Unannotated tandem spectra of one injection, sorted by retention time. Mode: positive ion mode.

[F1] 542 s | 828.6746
[
(116.970,3);
(184.074,10);
(195.036,43);
(195.065,1);
(261.225,1);
(262.253,1);
(316.262,1);
(369.344,1);
(517.427,3);
(519.446,1);
(549.488,2);
(571.466,1);
(571.485,3);
(572.484,1);
(623.525,1);
(633.514,1);
(645.480,7);
(733.481,2);
(768.623,6);
(769.478,4);
(769.505,2);
(810.610,2);
(810.692,1);
(828.686,100)
]

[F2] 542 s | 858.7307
[
(116.969,8);
(134.978,1);
(184.074,15);
(195.037,100);
(646.645,4);
(664.656,1)
]

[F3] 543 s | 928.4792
[
(59.062,2);
(59.069,1);
(357.058,1);
(602.525,3);
(734.576,1);
(901.475,32);
(928.478,100)
]

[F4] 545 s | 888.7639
[
(184.076,2);
(243.212,1);
(259.203,1);
(261.223,3);
(313.271,2);
(317.245,2);
(485.363,1);
(523.469,1);
(571.475,4);
(573.485,7);
(574.498,2);
(575.504,11);
(577.517,3);
(589.480,1);
(590.471,2);
(591.489,4);
(593.518,1);
(597.485,18);
(599.503,2);
(601.511,3);
(615.518,3);
(617.521,2);
(741.607,1);
(769.652,1);
(835.725,4);
(843.705,1);
(851.037,4);
(853.724,100);
(870.721,2);
(871.734,1);
(888.757,55)
]

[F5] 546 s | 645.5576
[
(95.092,2);
(131.086,2);
(135.115,1);
(147.121,7);
(149.138,6);
(157.105,1);
(161.131,3);
(173.133,1);
(184.074,1);
(189.169,1);
(195.034,1);
(199.154,2);
(264.277,3);
(277.215,7);
(283.185,3);
(308.271,3);
(357.276,1);
(367.352,5);
(369.350,55);
(369.370,11);
(450.954,3);
(626.987,1);
(645.556,100)
]

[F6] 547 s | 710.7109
[
(59.069,12);
(95.087,4);
(165.091,5);
(183.173,4);
(282.278,7);
(342.215,3);
(367.342,4);
(369.353,17);
(370.346,4);
(411.346,65);
(430.379,11);
(437.353,19);
(439.375,23);
(465.393,60);
(467.408,15);
(467.431,8);
(493.425,78);
(495.433,8);
(521.464,69);
(549.489,14);
(669.600,2);
(710.710,100)
]

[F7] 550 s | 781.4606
[
(146.982,1);
(184.072,2);
(262.251,1);
(340.008,1);
(389.418,1);
(407.424,4);
(411.033,1);
(587.051,10);
(598.489,4);
(721.473,2);
(722.484,5);
(743.466,1);
(745.615,1);
(746.621,1);
(764.425,2);
(781.459,100)
]

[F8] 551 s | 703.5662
[
(81.069,1);
(147.119,1);
(184.073,6);
(195.098,1);
(247.126,2);
(247.143,1);
(298.314,1);
(317.210,4);
(335.219,8);
(509.291,1);
(575.434,2);
(585.449,3);
(589.450,1);
(603.469,1);
(614.465,3);
(614.477,1);
(615.474,20);
(615.505,1);
(632.472,2);
(648.647,1);
(648.665,2);
(685.550,13);
(685.599,3);
(686.557,3);
(701.353,1);
(703.565,100)
]

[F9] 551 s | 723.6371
[
(59.064,7);
(59.075,3);
(147.116,2);
(325.214,5);
(343.225,14);
(369.347,2);
(370.348,2);
(495.282,4);
(551.309,4);
(607.374,7);
(663.439,27);
(663.481,2);
(706.493,3);
(711.567,44);
(723.640,100)
]

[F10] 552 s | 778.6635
[
(100.114,1);
(184.074,2);
(193.017,6);
(209.013,5);
(221.047,22);
(237.044,4);
(369.353,2);
(449.291,1);
(461.280,2);
(461.296,5);
(473.327,29);
(473.352,2);
(479.307,1);
(489.320,2);
(489.344,2);
(491.334,2);
(491.357,2);
(595.484,4);
(672.590,1);
(701.575,1);
(713.563,4);
(718.499,1);
(725.607,11);
(731.567,5);
(743.620,100);
(760.628,1);
(760.668,2);
(760.679,2);
(761.635,12);
(778.656,84)
]

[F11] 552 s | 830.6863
[
(116.970,5);
(184.074,31);
(195.037,28);
(261.223,4);
(264.266,3);
(277.213,4);
(356.313,4);
(471.064,14);
(517.433,9);
(519.440,100);
(519.479,5);
(521.445,7);
(521.468,9);
(523.470,3);
(543.441,7);
(551.520,13);
(552.502,16);
(557.417,5);
(573.483,10);
(573.511,7);
(574.490,26);
(599.507,24);
(601.519,16);
(615.500,4);
(647.488,5);
(647.505,3);
(687.558,28);
(723.311,4);
(723.344,9);
(771.481,18);
(771.519,15);
(812.517,7);
(812.720,9);
(813.646,8);
(813.670,12);
(827.945,20)
]

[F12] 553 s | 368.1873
[
(95.093,26);
(125.146,30);
(145.099,32);
(146.107,85);
(159.124,100);
(160.119,56);
(161.135,11);
(200.153,25);
(267.135,43);
(308.013,62)
]

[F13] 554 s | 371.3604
[
(81.071,2);
(107.087,2);
(114.950,4);
(116.969,52);
(120.094,1);
(129.058,3);
(134.981,5);
(135.118,3);
(136.127,2);
(147.117,3);
(148.121,6);
(150.137,3);
(152.992,2);
(155.119,1);
(161.031,2);
(161.132,2);
(162.133,4);
(162.158,2);
(163.140,2);
(176.151,3);
(184.854,6);
(192.893,2);
(195.036,100);
(217.193,2);
(221.227,2);
(244.221,2);
(266.998,2);
(268.951,8);
(289.281,2);
(293.032,1);
(294.995,5);
(311.004,13);
(329.007,32);
(353.042,5);
(355.077,4);
(371.359,71)
]

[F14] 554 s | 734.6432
[
(158.977,2);
(165.090,25);
(165.111,1);
(184.072,24);
(205.121,4);
(275.042,18);
(306.084,30);
(366.229,3);
(369.352,30);
(374.980,2);
(385.011,5);
(428.377,8);
(429.360,5);
(429.376,4);
(489.385,5);
(551.496,1);
(671.573,4);
(716.633,7);
(732.153,3);
(734.642,100)
]

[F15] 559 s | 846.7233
[
(81.076,1);
(184.075,1);
(222.046,3);
(473.315,3);
(474.322,5);
(552.499,2);
(561.490,5);
(590.468,6);
(661.601,12);
(661.628,5);
(726.614,4);
(744.622,13);
(786.664,6);
(786.685,2);
(786.709,1);
(816.632,4);
(828.717,8);
(837.655,4);
(846.730,100)
]

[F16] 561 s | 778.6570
[
(193.024,1);
(207.002,2);
(221.047,22);
(237.038,6);
(431.291,3);
(461.294,11);
(473.333,33);
(491.348,6);
(623.514,1);
(701.568,4);
(713.578,8);
(725.609,16);
(743.622,100);
(743.703,2);
(760.639,7);
(761.630,3);
(761.653,5);
(778.661,78)
]

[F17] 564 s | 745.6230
[
(59.061,6);
(59.069,6);
(184.073,2);
(223.042,5);
(365.316,11);
(745.630,100)
]

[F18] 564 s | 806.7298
[
(184.074,57);
(264.272,9);
(502.503,15);
(521.462,7);
(526.502,5);
(575.491,2);
(575.513,8);
(577.528,4);
(601.505,5);
(603.550,4);
(623.480,2);
(623.504,3);
(721.470,3);
(743.472,3);
(746.572,5);
(746.623,6);
(747.494,9);
(771.650,4);
(788.610,3);
(788.659,4);
(788.678,3);
(789.670,3);
(793.655,4);
(806.741,100)
]

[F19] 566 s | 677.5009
[
(85.104,4);
(195.034,3);
(219.205,4);
(237.226,7);
(265.252,2);
(282.321,5);
(299.263,2);
(333.250,5);
(369.244,7);
(385.242,11);
(397.253,3);
(421.266,15);
(423.277,18);
(579.527,21);
(579.540,5);
(617.178,24);
(617.382,7);
(677.498,100)
]

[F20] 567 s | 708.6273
[
(277.220,3);
(295.219,13);
(295.242,6);
(369.355,30);
(708.624,100)
]

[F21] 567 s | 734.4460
[
(158.980,3);
(165.092,16);
(179.108,1);
(205.121,1);
(275.041,13);
(275.066,1);
(306.084,17);
(356.984,1);
(428.368,3);
(429.380,3);
(459.418,1);
(609.251,2);
(674.910,1);
(734.449,100)
]

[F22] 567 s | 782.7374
[
(184.073,100);
(264.268,13);
(502.500,14);
(523.472,5);
(551.506,7);
(599.506,8);
(723.487,19);
(747.617,4);
(780.097,3);
(782.738,75)
]

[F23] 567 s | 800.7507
[
(125.095,3);
(177.179,1);
(184.073,32);
(236.239,4);
(262.255,3);
(264.269,26);
(285.233,2);
(477.399,2);
(479.412,15);
(502.495,15);
(503.413,6);
(505.438,4);
(518.479,1);
(520.496,3);
(522.530,4);
(526.530,4);
(527.420,1);
(529.426,5);
(530.203,1);
(544.512,4);
(545.453,5);
(559.494,5);
(561.474,7);
(561.503,4);
(571.460,1);
(575.494,1);
(599.492,19);
(782.528,2);
(782.571,19);
(782.596,5);
(782.641,8);
(782.692,8);
(782.735,75);
(783.650,9);
(797.499,5);
(800.745,100)
]

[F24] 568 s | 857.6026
[
(116.969,5);
(116.983,3);
(184.077,2);
(195.036,100);
(601.529,3);
(762.509,8);
(774.528,14);
(792.557,13);
(797.453,8);
(798.507,2);
(857.603,64)
]

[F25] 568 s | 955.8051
[
(59.064,2);
(59.076,1);
(88.085,1);
(184.073,1);
(761.584,11);
(955.802,100)
]

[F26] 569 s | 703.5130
[
(109.102,2);
(149.132,3);
(184.071,8);
(263.235,9);
(265.257,4);
(311.232,3);
(355.063,3);
(359.257,3);
(367.230,11);
(369.260,3);
(377.270,3);
(387.252,4);
(403.247,12);
(421.259,5);
(423.298,3);
(509.300,17);
(685.491,16);
(703.508,100)
]

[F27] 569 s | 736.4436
[
(165.091,25);
(277.042,5);
(701.571,10);
(706.449,8);
(736.446,100)
]

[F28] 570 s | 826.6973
[
(184.076,8);
(311.254,1);
(339.290,1);
(481.417,2);
(503.404,3);
(505.433,6);
(507.440,5);
(522.519,10);
(522.546,1);
(528.527,2);
(529.425,1);
(533.447,4);
(540.538,2);
(553.425,2);
(553.496,1);
(555.431,4);
(561.491,5);
(569.443,2);
(571.467,16);
(571.493,1);
(573.482,7);
(597.465,2);
(597.504,4);
(599.494,4);
(599.522,1);
(623.505,1);
(625.520,10);
(766.396,1);
(766.550,2);
(808.568,7);
(808.597,5);
(808.734,2);
(808.767,3);
(809.673,4);
(809.716,2);
(826.691,100)
]

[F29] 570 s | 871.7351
[
(184.073,1);
(195.037,9);
(277.215,3);
(337.273,1);
(549.493,3);
(566.545,1);
(575.492,5);
(577.516,6);
(577.535,3);
(579.518,1);
(589.484,8);
(591.493,1);
(593.463,1);
(603.530,1);
(615.495,14);
(615.518,3);
(619.464,1);
(671.494,1);
(759.584,1);
(853.756,3);
(858.748,1);
(868.974,2);
(871.723,100)
]

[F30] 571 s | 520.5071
[
(236.238,23);
(264.271,100);
(520.506,62)
]

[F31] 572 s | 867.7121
[
(275.200,1);
(313.276,1);
(337.273,1);
(567.492,1);
(571.469,1);
(572.474,1);
(573.488,19);
(575.504,35);
(587.474,1);
(589.464,1);
(595.467,1);
(596.467,1);
(600.500,1);
(601.519,1);
(611.473,3);
(613.481,1);
(782.567,2);
(849.691,4);
(850.711,1);
(864.950,1);
(867.710,100)
]

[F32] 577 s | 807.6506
[
(124.997,1);
(184.073,19);
(185.077,2);
(264.265,1);
(503.407,1);
(525.394,2);
(527.413,1);
(748.499,1);
(748.562,1);
(805.019,4);
(807.647,100)
]

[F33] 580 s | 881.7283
[
(59.066,2);
(184.072,1);
(269.225,1);
(339.290,1);
(507.518,1);
(575.507,2);
(576.505,2);
(577.554,1);
(578.553,2);
(579.525,1);
(587.496,1);
(587.516,3);
(589.501,2);
(597.484,1);
(601.500,1);
(603.496,1);
(687.564,1);
(773.531,1);
(791.557,1);
(796.622,1);
(796.648,3);
(796.674,1);
(821.482,1);
(821.554,2);
(821.585,1);
(821.652,2);
(821.684,1);
(823.671,1);
(823.687,1);
(863.571,1);
(864.716,1);
(872.659,3);
(872.686,2);
(872.722,1);
(878.891,1);
(881.729,100)
]

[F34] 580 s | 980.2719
[
(147.066,1);
(207.031,2);
(221.084,4);
(281.055,8);
(295.089,1);
(341.021,8);
(355.069,8);
(355.097,2);
(415.033,1);
(429.087,17);
(503.109,13);
(980.278,100)
]

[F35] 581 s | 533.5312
[
(69.069,2);
(111.118,6);
(135.123,15);
(219.212,17);
(237.220,9);
(255.226,13);
(533.525,100)
]

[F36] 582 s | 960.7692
[
(97.070,1);
(135.119,1);
(311.236,1);
(385.279,1);
(447.321,1);
(601.518,11);
(601.563,2);
(615.491,7);
(619.470,2);
(623.504,2);
(643.464,1);
(645.494,1);
(647.501,6);
(649.518,19);
(649.851,1);
(651.522,3);
(651.560,1);
(661.490,1);
(673.496,2);
(766.589,1);
(891.740,4);
(900.635,2);
(900.756,2);
(925.727,7);
(925.788,5);
(943.729,7);
(943.815,5);
(947.645,2);
(947.714,30);
(947.775,1);
(947.829,1);
(960.762,100)
]

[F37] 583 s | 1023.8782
[
(184.074,13);
(195.037,2);
(621.482,1);
(693.512,1);
(741.631,2);
(767.641,3);
(769.666,2);
(941.720,1);
(951.790,1);
(965.721,1);
(1023.881,100)
]

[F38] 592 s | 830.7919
[
(121.103,2);
(221.192,2);
(261.222,4);
(311.256,5);
(337.273,3);
(339.290,3);
(509.454,2);
(519.440,8);
(521.455,18);
(531.439,15);
(533.455,26);
(535.472,38);
(537.489,4);
(545.454,11);
(547.470,19);
(548.536,5);
(549.486,7);
(550.555,9);
(557.456,9);
(559.470,28);
(561.487,6);
(563.505,3);
(566.553,3);
(568.564,2);
(571.471,19);
(573.487,58);
(575.503,100);
(585.490,4);
(587.510,5);
(589.520,3);
(601.517,40);
(603.540,4);
(795.688,5);
(812.780,9);
(813.693,17);
(828.079,3)
]

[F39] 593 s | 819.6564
[
(245.226,1);
(263.238,3);
(264.241,2);
(519.439,16);
(520.443,27);
(521.456,58);
(522.459,100);
(523.469,2);
(524.474,1);
(545.453,26);
(546.459,46);
(547.472,33);
(548.474,66);
(549.485,3);
(550.492,5);
(573.486,26);
(574.491,56);
(575.502,17);
(576.506,39);
(577.509,1);
(578.524,1);
(601.519,8);
(602.521,24);
(604.542,3);
(784.687,4);
(802.699,20);
(817.104,2);
(817.139,2)
]

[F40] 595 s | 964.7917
[
(277.219,2);
(339.293,1);
(573.497,1);
(575.502,16);
(579.537,1);
(597.495,1);
(599.504,1);
(601.530,6);
(603.532,6);
(604.532,2);
(605.557,1);
(615.502,3);
(615.521,1);
(623.516,1);
(627.527,1);
(629.499,1);
(629.548,3);
(647.490,1);
(649.525,3);
(650.523,1);
(651.534,12);
(652.540,1);
(653.547,53);
(655.568,1);
(662.475,1);
(665.513,4);
(665.527,2);
(677.565,4);
(751.564,1);
(824.672,1);
(929.742,1);
(947.762,15);
(947.825,2);
(961.725,1);
(962.740,2);
(964.797,100)
]

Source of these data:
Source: Homo sapiens
Material: plasma
Method: QTOF positive mode
Project: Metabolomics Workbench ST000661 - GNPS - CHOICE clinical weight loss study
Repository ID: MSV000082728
